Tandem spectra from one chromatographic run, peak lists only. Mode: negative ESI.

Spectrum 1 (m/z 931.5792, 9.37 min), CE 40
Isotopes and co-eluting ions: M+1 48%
281.2483;1000 | 255.2327;726 | 478.2934;624 | 452.2777;600 | 78.9577;169 | 267.2331;111 | 253.2169;76 | 196.0374;68 | 421.2403;64 | 465.2825;49 | 140.0109;44 | 268.2365;42 | 282.2514;39 | 464.2818;35 | 466.2871;34 | 453.2860;33 | 152.9945;31 | 214.0484;28

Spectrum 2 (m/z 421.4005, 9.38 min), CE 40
253.2173;1000 | 78.9578;119 | 167.0105;95 | 110.9840;75 | 254.2206;43 | 185.0213;26 | 218.8742;19 | 152.9947;17 | 253.1526;10

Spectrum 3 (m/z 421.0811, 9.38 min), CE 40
253.2173;1000 | 167.0105;93 | 78.9578;89 | 110.9840;70 | 254.2201;33 | 185.0208;23 | 152.9951;19 | 253.1535;14

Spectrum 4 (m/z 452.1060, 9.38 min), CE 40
255.2329;1000 | 78.9578;103 | 196.0373;88 | 140.0105;41 | 217.8333;34 | 214.0481;19 | 256.2352;14 | 152.9950;11

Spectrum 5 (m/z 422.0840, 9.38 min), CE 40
253.2175;1000 | 254.2205;458 | 78.9578;174 | 167.0105;124 | 110.9840;98 | 185.0211;37 | 152.9947;27 | 168.0137;12 | 253.1526;11

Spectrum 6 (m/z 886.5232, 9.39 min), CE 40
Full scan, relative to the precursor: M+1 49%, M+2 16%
267.2328;1000 | 464.2779;826 | 253.2170;391 | 421.2360;331 | 78.9578;208 | 152.9947;105 | 196.0373;82 | 140.0102;40 | 465.2764;34 | 167.0101;30 | 268.2365;27 | 110.9837;22 | 214.0478;21 | 464.2000;14 | 185.0207;11 | 778.5320;11

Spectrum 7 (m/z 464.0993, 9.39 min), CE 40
267.2329;1000 | 78.9578;132 | 196.0373;75 | 140.0106;41 | 268.2362;28 | 214.0475;20 | 152.9948;14 | 267.1641;11

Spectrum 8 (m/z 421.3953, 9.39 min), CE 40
253.2173;1000 | 78.9578;114 | 167.0105;99 | 110.9840;80 | 254.2204;79 | 152.9947;30 | 185.0213;27 | 218.8835;12 | 253.2800;11

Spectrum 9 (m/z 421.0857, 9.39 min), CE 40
253.2172;1000 | 78.9578;110 | 167.0105;102 | 110.9841;70 | 152.9947;28 | 185.0211;27 | 253.1524;11 | 254.2206;11

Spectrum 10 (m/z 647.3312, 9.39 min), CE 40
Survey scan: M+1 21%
152.9948;1000 | 78.9578;825 | 421.2361;430 | 307.9991;298 | 267.2328;220 | 351.9885;207 | 647.3317;100 | 233.9623;85 | 221.1680;76 | 96.9683;59 | 194.9147;49 | 326.0085;48 | 560.3016;45 | 208.9299;44 | 603.3395;33 | 559.2870;28 | 531.2493;24 | 268.2376;24

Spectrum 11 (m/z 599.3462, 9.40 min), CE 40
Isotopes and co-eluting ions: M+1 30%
267.2328;1000 | 599.3469;641 | 152.9947;410 | 78.9578;294 | 218.2498;74 | 268.2365;58 | 331.1071;57 | 151.0870;31 | 96.9686;23 | 464.2773;19 | 349.1154;13 | 267.3022;12

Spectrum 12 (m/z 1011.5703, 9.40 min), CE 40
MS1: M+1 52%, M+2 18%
152.9947;1000 | 78.9578;784 | 1011.5686;260 | 267.2327;258 | 253.2170;250 | 546.2831;158 | 560.2981;123 | 96.9682;62 | 196.0379;22 | 122.0000;22 | 218.0218;21 | 589.3325;21 | 171.0049;21 | 407.2197;20 | 693.8359;18 | 268.2350;18 | 558.2810;18 | 421.2350;18

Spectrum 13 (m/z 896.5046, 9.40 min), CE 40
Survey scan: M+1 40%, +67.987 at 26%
255.2326;1000 | 452.2778;819 | 253.2169;652 | 421.2354;405 | 78.9578;303 | 196.0375;111 | 896.5091;98 | 152.9950;58 | 167.0105;53 | 110.9840;51 | 140.0108;47 | 254.2207;34 | 185.0213;25 | 422.2373;22 | 256.2384;21 | 693.8725;20 | 453.2779;18 | 421.2992;18

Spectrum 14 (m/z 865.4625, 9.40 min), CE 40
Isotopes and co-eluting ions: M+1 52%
253.2170;1000 | 421.2354;720 | 78.9578;192 | 167.0101;101 | 865.4595;72 | 110.9843;71 | 152.9946;53 | 185.0219;31 | 253.1859;24 | 421.1675;20 | 254.2201;18 | 253.1507;18 | 253.2480;15 | 501.0567;15 | 385.9721;14

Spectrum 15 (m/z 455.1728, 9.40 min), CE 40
256.2361;1000 | 227.2010;777 | 257.2390;709 | 258.2418;661 | 255.2328;382 | 78.9578;363 | 152.9948;172 | 198.0415;85 | 80.9622;81 | 140.0108;67 | 196.0373;62 | 197.0412;53 | 256.2056;50 | 290.9853;39 | 224.8840;38 | 199.0450;32 | 227.0331;32 | 154.9986;27

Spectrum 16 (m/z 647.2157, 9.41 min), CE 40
78.9579;1000 | 152.9949;968 | 421.2362;416 | 307.9991;404 | 267.2333;266 | 351.9889;266 | 217.7799;141 | 233.9619;132 | 217.7531;71 | 326.0088;71 | 194.9139;61 | 531.2438;52 | 208.9303;52 | 96.9685;44 | 249.9586;36 | 152.9037;33 | 603.3422;31 | 265.9536;30

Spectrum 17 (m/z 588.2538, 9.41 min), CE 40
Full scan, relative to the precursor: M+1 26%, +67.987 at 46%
255.2328;1000 | 452.2784;583 | 152.9947;579 | 78.9579;458 | 112.9844;406 | 248.9609;230 | 267.2326;230 | 520.2651;218 | 217.8225;189 | 196.0374;132 | 316.9481;99 | 217.8589;83 | 421.2363;79 | 180.9715;70 | 253.2167;66 | 116.9272;61 | 224.8888;61 | 140.0108;58

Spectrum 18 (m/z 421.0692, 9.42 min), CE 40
253.2173;1000 | 78.9578;148 | 152.9949;135 | 167.0107;95 | 110.9840;73 | 254.2207;33 | 217.8195;28 | 185.0213;23 | 253.2796;10

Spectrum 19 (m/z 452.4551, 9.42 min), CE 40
255.2328;1000 | 78.9578;138 | 196.0373;87 | 256.2358;48 | 140.0107;45 | 214.0481;18 | 255.1684;12 | 152.9953;11

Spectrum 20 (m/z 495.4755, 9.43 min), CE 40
267.2330;1000 | 152.9947;124 | 78.9578;53 | 268.2361;42 | 227.0318;30 | 55.0301;17 | 217.9114;15 | 245.0419;14 | 217.8848;13 | 267.1635;12 | 171.0054;10

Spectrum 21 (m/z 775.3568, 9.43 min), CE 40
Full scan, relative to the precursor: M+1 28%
78.9578;1000 | 152.9947;699 | 775.3546;343 | 267.2328;311 | 310.0697;262 | 171.0055;223 | 560.2982;150 | 214.0475;75 | 96.9685;64 | 140.0108;60 | 421.2368;34 | 353.1121;31 | 218.0200;23 | 312.7642;21 | 62.0087;21 | 250.8228;19

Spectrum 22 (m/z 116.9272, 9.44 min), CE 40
116.9277;1000 | 99.9246;192 | 100.9247;37

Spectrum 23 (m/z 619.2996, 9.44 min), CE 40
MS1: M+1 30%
152.9949;1000 | 78.9578;561 | 421.2359;461 | 619.2995;83 | 96.9684;54 | 267.2334;48 | 171.0055;32 | 150.9789;18 | 422.2386;16 | 152.9652;14 | 153.0328;13

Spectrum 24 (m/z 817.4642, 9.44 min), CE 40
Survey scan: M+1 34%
152.9948;1000 | 421.2352;945 | 78.9577;611 | 227.2009;523 | 253.2172;395 | 395.2203;352 | 218.8737;144 | 218.8946;138 | 218.8539;87 | 96.9685;66 | 218.9164;59 | 267.2336;54 | 527.6057;53 | 206.1993;48 | 205.9242;47 | 135.1447;43

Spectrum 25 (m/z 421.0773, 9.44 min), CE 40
253.2171;1000 | 152.9948;315 | 78.9578;217 | 167.0105;90 | 110.9840;69 | 217.8263;40 | 185.0213;30 | 254.2205;15 | 171.0056;13 | 253.2810;13 | 96.9685;11

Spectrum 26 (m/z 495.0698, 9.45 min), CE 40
267.2329;1000 | 152.9946;117 | 78.9577;43 | 217.8694;33 | 227.0319;28 | 55.0301;18 | 245.0426;15 | 171.0054;12

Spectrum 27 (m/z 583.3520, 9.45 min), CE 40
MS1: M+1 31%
267.2328;1000 | 152.9947;735 | 78.9578;528 | 174.9551;89 | 96.9684;68 | 421.2365;64 | 242.9429;50 | 410.2404;49 | 153.9984;41 | 315.1122;41 | 146.9600;39 | 540.3123;36 | 268.2369;35 | 129.0178;34 | 256.2366;28 | 85.0282;23 | 255.2325;22 | 171.0060;19

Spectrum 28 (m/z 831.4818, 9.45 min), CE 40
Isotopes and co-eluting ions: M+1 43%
152.9948;1000 | 421.2354;756 | 78.9577;582 | 241.2166;573 | 253.2176;301 | 409.2361;270 | 219.2228;239 | 219.1962;155 | 96.9680;56 | 169.0304;55 | 770.3011;47 | 126.0754;44

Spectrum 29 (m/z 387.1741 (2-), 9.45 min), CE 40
267.2327;1000 | 387.1736;618 | 78.9578;507 | 152.9947;424 | 214.0479;276 | 353.1130;192 | 507.1154;161 | 171.0057;161 | 310.0689;140 | 140.0114;136 | 268.2360;98 | 112.9844;60 | 267.2655;55 | 96.9686;44 | 303.4377;40 | 735.6693;36 | 90.4416;32 | 691.8387;32

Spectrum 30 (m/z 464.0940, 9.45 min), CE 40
267.2329;1000 | 78.9578;112 | 196.0372;74 | 268.2364;41 | 140.0104;38 | 214.0481;23 | 152.9943;14

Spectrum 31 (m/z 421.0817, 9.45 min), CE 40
253.2171;1000 | 152.9948;447 | 78.9578;303 | 167.0105;86 | 110.9840;85 | 185.0215;28 | 96.9685;26 | 171.0048;16 | 254.2204;13 | 253.1545;11

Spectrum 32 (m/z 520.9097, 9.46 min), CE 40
255.2327;1000 | 78.9577;903 | 196.8943;700 | 452.2789;666 | 112.9843;657 | 227.2011;579 | 152.9948;385 | 178.8835;308 | 248.9602;277 | 267.2324;275 | 193.9066;235 | 218.1807;234 | 179.8913;199 | 453.2840;130 | 180.8988;128 | 292.0601;125 | 253.2169;121 | 180.9720;106

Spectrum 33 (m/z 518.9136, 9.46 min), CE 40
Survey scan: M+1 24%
267.2328;1000 | 78.9578;841 | 152.9944;713 | 268.2354;521 | 253.2174;424 | 194.8996;230 | 450.2650;192 | 254.2200;174 | 331.8231;119 | 245.3036;108

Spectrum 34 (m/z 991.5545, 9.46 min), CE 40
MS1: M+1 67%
267.2327;1000 | 495.2722;842 | 152.9947;131 | 78.9576;71 | 496.2763;48 | 268.2379;44 | 227.0323;26 | 245.0448;14 | 592.6311;14

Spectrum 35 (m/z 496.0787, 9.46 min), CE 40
267.2333;1000 | 268.2363;268 | 152.9947;135 | 78.9578;74 | 227.0320;21 | 267.2593;20 | 171.0054;13 | 267.1628;12 | 245.0428;11

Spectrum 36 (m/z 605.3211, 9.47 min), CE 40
152.9948;1000 | 78.9578;415 | 267.2326;224 | 574.2792;123 | 421.2359;81 | 561.3034;72 | 268.2363;65 | 96.9683;53 | 407.2199;45 | 605.3201;42 | 217.9787;35 | 171.0058;31 | 115.9192;30 | 306.0385;30 | 422.2404;26 | 253.2175;26 | 153.9984;18 | 292.0593;18

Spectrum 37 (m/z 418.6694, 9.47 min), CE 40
110.9840;1000 | 78.9578;518 | 219.2347;294 | 253.2182;150 | 161.1101;41 | 131.9866;37 | 254.2045;36 | 190.9918;36 | 50.0498;31

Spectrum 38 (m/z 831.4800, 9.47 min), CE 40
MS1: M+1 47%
152.9946;1000 | 421.2365;545 | 78.9577;515 | 241.2165;314 | 409.2352;244 | 253.2168;225 | 285.8969;48 | 778.3797;46 | 735.0456;44 | 146.8108;43 | 142.1332;40

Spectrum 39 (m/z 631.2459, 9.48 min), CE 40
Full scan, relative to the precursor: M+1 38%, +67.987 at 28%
267.2328;1000 | 152.9947;566 | 495.2726;522 | 217.8245;371 | 78.9577;296 | 217.7996;214 | 268.2376;70 | 267.2018;62 | 227.1983;59 | 96.9683;55 | 217.7495;54 | 325.1118;49 | 217.8595;45 | 85.1135;41 | 217.8454;37

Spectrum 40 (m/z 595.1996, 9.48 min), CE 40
152.9948;1000 | 78.9578;691 | 422.2390;330 | 421.2356;219 | 129.0181;206 | 268.2360;145 | 267.2328;142 | 465.2808;123 | 153.9981;101 | 464.2780;59 | 85.0282;56 | 96.9684;53 | 217.8188;50 | 130.0217;40 | 171.0057;32 | 172.0605;24 | 150.9792;19 | 153.0249;17

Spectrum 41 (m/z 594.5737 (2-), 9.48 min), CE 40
152.9949;1000 | 421.2356;360 | 267.2327;263 | 129.0181;158 | 464.2773;139 | 85.0281;50 | 96.9684;37 | 171.0056;30 | 576.2943;28 | 218.2135;26 | 422.2388;24 | 268.2361;22 | 172.0607;20 | 153.9982;16 | 150.9789;15 | 196.0370;12 | 152.9639;11

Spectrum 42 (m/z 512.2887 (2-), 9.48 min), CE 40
267.2327;1000 | 152.9948;450 | 217.8108;367 | 253.2169;316 | 512.2897;305 | 78.9579;215 | 757.3478;120 | 217.7840;111 | 603.3378;50 | 268.2363;50 | 717.5156;44 | 303.4363;43 | 275.4669;39 | 176.7330;39 | 387.1746;38 | 104.4582;35 | 332.7650;34 | 162.9378;33

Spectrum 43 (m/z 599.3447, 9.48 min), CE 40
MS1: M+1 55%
152.9947;1000 | 267.2326;568 | 78.9577;537 | 217.7942;140 | 268.2358;101 | 96.9684;72 | 227.2017;55 | 224.8891;45 | 555.3272;41 | 153.9979;39 | 464.2789;39 | 217.7586;33 | 217.8326;32 | 154.9966;31 | 331.1084;30 | 430.7324;29 | 411.1165;29 | 61.9871;29

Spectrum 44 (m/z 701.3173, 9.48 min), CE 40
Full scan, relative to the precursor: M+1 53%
78.9578;1000 | 152.9948;387 | 701.3170;276 | 267.2330;187 | 96.9684;183 | 236.0328;131 | 140.0111;56 | 560.2963;55 | 687.7551;35 | 537.6433;33 | 385.8300;32 | 440.4995;32 | 241.2876;30 | 263.9706;29 | 343.2240;29

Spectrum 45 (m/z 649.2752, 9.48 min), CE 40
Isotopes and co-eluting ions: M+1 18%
78.9578;1000 | 152.9949;953 | 267.2325;312 | 171.0054;240 | 217.9078;122 | 217.8861;119 | 421.2328;113 | 268.2371;92 | 96.9685;70 | 423.2418;40 | 422.2434;40 | 217.8629;33 | 130.9432;32 | 150.9794;31 | 351.9901;30 | 308.0004;30 | 115.9191;30 | 217.7678;29

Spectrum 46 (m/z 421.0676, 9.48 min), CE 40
253.2173;1000 | 152.9949;543 | 78.9578;296 | 167.0105;73 | 110.9840;62 | 185.0217;27 | 254.2205;27 | 171.0053;26 | 96.9685;25 | 253.2811;13

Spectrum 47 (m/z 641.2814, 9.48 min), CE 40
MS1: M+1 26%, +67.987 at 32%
152.9947;1000 | 78.9578;785 | 641.2816;728 | 218.1946;194 | 215.0677;111 | 267.2326;100 | 96.9679;97 | 115.9191;92 | 218.1695;53 | 130.9423;48 | 268.2346;47 | 591.2779;44 | 179.0102;43 | 122.9839;41 | 276.0635;38 | 153.9972;37 | 284.9735;37 | 373.0410;30

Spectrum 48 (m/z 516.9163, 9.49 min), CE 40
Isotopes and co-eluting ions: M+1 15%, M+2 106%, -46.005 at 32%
267.2328;1000 | 227.2014;480 | 78.9578;281 | 152.9948;204 | 220.9837;180 | 253.2171;165 | 249.0652;78 | 280.2346;69 | 449.2314;59 | 228.2048;40 | 422.4652;37 | 51.9584;33

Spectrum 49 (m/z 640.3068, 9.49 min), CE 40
152.9948;1000 | 78.9578;599 | 590.2742;188 | 267.2327;182 | 576.2815;102 | 154.9994;80 | 153.9979;78 | 608.3109;64 | 96.9682;58 | 268.2361;56 | 115.9195;53 | 253.2170;46 | 281.2477;45 | 421.2381;37 | 171.0055;34 | 575.2807;23 | 284.9745;21 | 130.9429;20

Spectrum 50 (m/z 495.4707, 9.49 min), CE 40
267.2332;1000 | 152.9949;140 | 78.9578;59 | 268.2362;57 | 227.0325;26 | 55.0302;18 | 267.3035;12 | 245.0429;11

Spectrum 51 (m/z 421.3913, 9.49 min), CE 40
253.2173;1000 | 152.9949;501 | 78.9578;294 | 167.0104;75 | 110.9840;62 | 254.2201;49 | 185.0214;29 | 96.9684;26 | 171.0055;21 | 253.2797;10

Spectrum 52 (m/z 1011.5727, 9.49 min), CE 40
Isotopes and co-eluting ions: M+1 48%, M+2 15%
152.9948;1000 | 78.9578;856 | 1011.5707;353 | 267.2333;306 | 253.2173;280 | 546.2844;189 | 560.2957;154 | 96.9685;67 | 150.9787;28 | 421.2410;28 | 575.3112;27 | 407.2201;26 | 218.0222;24 | 171.0055;20 | 140.0105;18 | 292.0580;17 | 328.7108;17 | 589.3226;16

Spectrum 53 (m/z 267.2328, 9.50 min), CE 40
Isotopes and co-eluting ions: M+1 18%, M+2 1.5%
267.2331;1000 | 221.2406;7

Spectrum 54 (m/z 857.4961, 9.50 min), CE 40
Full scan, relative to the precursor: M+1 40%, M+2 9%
152.9948;1000 | 421.2355;756 | 267.2328;567 | 78.9578;494 | 253.2169;311 | 435.2511;308 | 96.9681;64 | 218.8775;45 | 171.0057;37 | 218.8986;36 | 167.0102;30 | 110.9838;29 | 422.2375;22 | 268.2368;21 | 150.9792;21 | 218.8580;19 | 185.0210;16 | 569.8703;15

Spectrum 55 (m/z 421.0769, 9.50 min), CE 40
253.2172;1000 | 152.9948;499 | 78.9578;303 | 167.0107;70 | 110.9840;64 | 96.9683;26 | 185.0212;25 | 254.2215;22 | 171.0055;21 | 253.2403;19 | 253.2812;14 | 218.8908;12 | 218.8551;11

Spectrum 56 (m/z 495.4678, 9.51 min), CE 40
267.2331;1000 | 152.9948;182 | 78.9578;90 | 268.2361;60 | 227.0319;25 | 55.0302;17 | 217.9821;16 | 171.0054;13 | 463.2484;10 | 245.0427;10

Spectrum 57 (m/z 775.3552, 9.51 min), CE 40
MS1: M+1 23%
78.9578;1000 | 152.9947;542 | 310.0693;444 | 171.0054;354 | 267.2324;272 | 775.3572;272 | 219.1963;97 | 96.9682;73 | 560.3054;72 | 214.0475;38 | 236.0326;35 | 353.1114;34 | 339.1981;32 | 218.0221;27 | 121.9997;23 | 140.0108;23 | 421.2357;21 | 279.0772;19

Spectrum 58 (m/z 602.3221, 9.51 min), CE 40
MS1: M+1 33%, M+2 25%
152.9947;1000 | 267.2329;945 | 78.9578;653 | 602.3211;637 | 268.2369;107 | 334.0809;101 | 96.9681;73 | 421.2351;58 | 115.9193;57 | 308.0001;41 | 130.9428;25 | 267.2604;21 | 66.9240;20 | 150.9798;20 | 531.7764;19 | 534.2761;18

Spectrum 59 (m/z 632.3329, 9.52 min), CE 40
152.9948;1000 | 267.2328;870 | 78.9578;624 | 632.3305;475 | 268.2357;109 | 304.0590;87 | 364.0916;75 | 96.9684;56 | 421.2365;56 | 496.2782;55 | 588.3258;36 | 224.8756;35 | 171.0053;28 | 589.3278;28 | 292.0606;24 | 227.2022;23 | 602.7811;21 | 391.8405;21

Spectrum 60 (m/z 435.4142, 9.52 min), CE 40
267.2335;1000 | 268.2362;52 | 185.0211;28 | 78.9578;25 | 110.9840;23 | 167.0105;12 | 267.1654;12

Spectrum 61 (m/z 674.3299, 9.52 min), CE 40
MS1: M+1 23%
152.9947;1000 | 78.9578;590 | 267.2327;548 | 674.3316;485 | 218.9988;91 | 421.2364;69 | 96.9683;50 | 268.2366;46 | 219.0255;45 | 586.3204;31 | 406.0917;23 | 115.9197;20 | 171.0050;19 | 150.9796;18 | 345.2403;16

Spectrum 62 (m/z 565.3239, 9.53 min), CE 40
152.9947;1000 | 78.9578;414 | 255.2326;396 | 267.2329;104 | 268.2364;91 | 256.2360;84 | 153.9983;73 | 497.2762;56 | 96.9684;44 | 217.9324;42 | 269.2388;38 | 453.2818;32 | 465.2809;29 | 452.2791;27 | 519.2030;25 | 257.2392;24 | 409.2362;21 | 217.8954;18

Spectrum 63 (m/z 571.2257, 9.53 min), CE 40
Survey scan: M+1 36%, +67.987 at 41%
267.2327;1000 | 435.2507;355 | 503.2370;195 | 78.9578;165 | 152.9949;140 | 255.2324;76 | 268.2364;40 | 110.9841;31 | 167.0102;29 | 112.9842;25 | 421.2340;24 | 115.9194;21 | 185.0208;21 | 130.9434;21 | 124.0030;20 | 435.3156;20 | 436.2527;17 | 504.2346;16

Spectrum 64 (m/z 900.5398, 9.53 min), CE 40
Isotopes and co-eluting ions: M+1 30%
267.2328;1000 | 464.2777;475 | 78.9577;223 | 152.9948;173 | 435.2514;158 | 281.2487;96 | 478.2932;95 | 421.2382;78 | 268.2358;77 | 196.0378;57 | 463.2502;28 | 224.8799;28 | 110.9840;23 | 253.2175;22 | 140.0109;21 | 339.2038;20 | 569.1720;19 | 436.2584;18

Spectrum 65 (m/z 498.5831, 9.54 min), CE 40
268.2364;1000 | 270.2418;595 | 269.2390;461 | 267.2327;351 | 152.9948;299 | 78.9578;278 | 154.9990;211 | 153.9980;107 | 218.2558;74 | 80.9620;59 | 229.0354;28 | 156.0019;27 | 267.2016;22 | 228.0346;18 | 253.2160;17 | 227.0307;16 | 230.0403;15 | 247.0444;14

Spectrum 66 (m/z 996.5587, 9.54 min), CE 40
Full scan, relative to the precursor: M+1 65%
267.2327;1000 | 560.2988;897 | 152.9948;320 | 78.9578;219 | 292.0587;122 | 495.2721;84 | 561.3019;66 | 268.2362;45 | 281.2480;20 | 96.9684;20 | 575.3160;19 | 267.2802;15 | 694.4094;15 | 930.8055;14 | 668.5309;13 | 270.1941;12 | 140.0703;12 | 267.2075;12

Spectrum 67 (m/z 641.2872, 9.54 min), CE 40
152.9947;1000 | 78.9577;774 | 641.2801;621 | 217.8106;264 | 267.2331;139 | 591.2803;101 | 115.9193;83 | 153.9983;82 | 268.2371;78 | 96.9681;75 | 215.0660;68 | 577.2890;46 | 154.9986;40 | 609.3117;34 | 437.2597;31 | 171.0772;28 | 421.2364;26 | 122.9851;26

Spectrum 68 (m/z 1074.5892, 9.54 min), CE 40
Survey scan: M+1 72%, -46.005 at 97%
152.9946;1000 | 78.9578;574 | 267.2325;502 | 578.3104;432 | 606.3048;87 | 574.2816;81 | 495.2768;66 | 268.2367;55 | 616.2874;50 | 224.8710;43 | 96.9686;43 | 464.2775;41 | 421.2356;35 | 640.2516;33 | 257.8854;32 | 579.3094;30 | 320.2596;30 | 109.1355;27

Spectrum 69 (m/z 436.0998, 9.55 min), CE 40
267.2336;1000 | 268.2363;314 | 185.0210;30 | 110.9839;22 | 78.9577;19 | 167.0103;11 | 267.1624;11

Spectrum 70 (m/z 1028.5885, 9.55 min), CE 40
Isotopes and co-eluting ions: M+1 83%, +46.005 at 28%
267.2328;1000 | 592.3257;599 | 152.9946;289 | 78.9579;238 | 217.8980;95 | 560.2945;78 | 217.9214;60 | 217.8767;55 | 292.0597;53 | 268.2350;48 | 435.2528;42 | 593.3329;37 | 78.9629;34 | 592.4286;33 | 217.9494;32 | 217.8473;22 | 96.9681;20 | 771.7375;19

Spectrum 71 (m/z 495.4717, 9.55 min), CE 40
267.2329;1000 | 152.9947;264 | 78.9578;124 | 268.2362;44 | 227.0321;36 | 55.0301;27 | 171.0052;15 | 267.3023;12

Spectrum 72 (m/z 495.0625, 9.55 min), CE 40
267.2328;1000 | 152.9948;265 | 78.9577;127 | 227.0323;34 | 268.2370;19 | 55.0301;16 | 171.0058;12 | 96.9685;11 | 267.1501;10

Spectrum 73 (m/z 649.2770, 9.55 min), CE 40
152.9947;1000 | 78.9578;964 | 267.2325;261 | 171.0050;251 | 649.2847;178 | 96.9686;96 | 421.2375;91 | 558.2831;58 | 268.2372;41 | 422.2445;35 | 115.9191;34 | 308.9998;32 | 426.2380;26 | 138.0187;23 | 123.1527;21 | 130.0355;21

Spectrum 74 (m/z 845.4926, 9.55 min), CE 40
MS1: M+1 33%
152.9947;1000 | 267.2329;901 | 409.2354;647 | 78.9578;501 | 435.2518;465 | 241.2176;394 | 339.1989;83 | 96.9683;54 | 171.0042;43 | 762.7046;40 | 804.9113;36 | 110.9837;36 | 153.9980;36 | 831.8302;35 | 410.2436;34 | 183.0105;33 | 356.9132;31

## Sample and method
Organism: Edwardsiella tarda
Mass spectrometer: Agilent 6470A
Treatment: control (no arginine)
Medium: M9 minimal medium
Time: 5 h
Material: Bacterial cells
Strain: ATCC 15947
Run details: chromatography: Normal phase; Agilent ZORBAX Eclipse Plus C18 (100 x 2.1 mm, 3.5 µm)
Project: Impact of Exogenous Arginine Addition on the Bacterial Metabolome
